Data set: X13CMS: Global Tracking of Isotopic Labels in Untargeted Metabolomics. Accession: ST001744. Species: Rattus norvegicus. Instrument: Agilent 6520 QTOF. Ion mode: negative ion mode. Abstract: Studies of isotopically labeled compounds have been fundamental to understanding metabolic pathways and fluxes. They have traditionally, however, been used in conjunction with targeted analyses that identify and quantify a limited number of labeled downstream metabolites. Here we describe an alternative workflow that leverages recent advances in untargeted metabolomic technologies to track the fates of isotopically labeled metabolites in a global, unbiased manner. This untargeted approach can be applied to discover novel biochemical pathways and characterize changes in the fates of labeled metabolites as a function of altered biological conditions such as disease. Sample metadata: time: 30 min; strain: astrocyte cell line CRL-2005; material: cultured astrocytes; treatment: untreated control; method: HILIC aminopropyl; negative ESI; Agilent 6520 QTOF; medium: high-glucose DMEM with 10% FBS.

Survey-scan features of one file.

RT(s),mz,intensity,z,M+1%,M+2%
1171,645.628,2.6e3,-,-,-
1171,820.485,2.6e3,-,-,-
1171,821.485,2.4e3,-,-,-
1172,789.578,3.5e3,-,-,-
1172,698.675,2.7e3,-,-,-
1172,618.548,2.4e3,-,-,-
1172,758.618,4.7e3,-,-,-
1172,878.493,2.8e3,-,-,-
1172,813.690,2.8e3,-,-,-
1172,879.474,2.6e3,-,-,-
1172,931.546,2.4e3,-,-,-
1172,851.470,2.4e3,-,-,-
1172,907.479,2.4e3,-,-,-
1173,784.600,3.9e3,-,-,-
1173,1020.452,3.4e3,-,-,-
1173,675.591,3.3e3,-,-,-
1173,819.502,2.6e3,-,-,-
1174,1024.412,2.5e3,-,-,-
1174,992.458,2.5e3,1,81,-
1174,966.449,2.3e3,-,-,-
1175,790.564,4.5e3,-,-,-
1175,757.626,4.1e3,-,-,-
1175,849.480,2.9e3,-,-,-
1175,781.757,2.8e3,-,-,-
1176,88.041,5.0e3,-,-,-
1176,930.566,2.9e3,-,-,-
1176,731.623,2.9e3,-,-,-
1176,644.615,2.9e3,-,-,-
1176,960.516,2.9e3,-,-,-
1176,792.575,2.6e3,-,-,-
1176,620.544,2.4e3,-,-,-
1177,875.525,4.1e3,-,-,-
1177,845.564,3.6e3,-,-,-
1177,458.890,3.2e3,-,-,-
1177,753.741,3.1e3,-,-,-
1177,783.696,3.0e3,-,-,-
1177,285.094,2.8e3,-,-,-
1177,870.632,2.6e3,-,-,-
1177,702.647,2.4e3,-,-,-
1177,1109.365,2.4e3,-,-,-
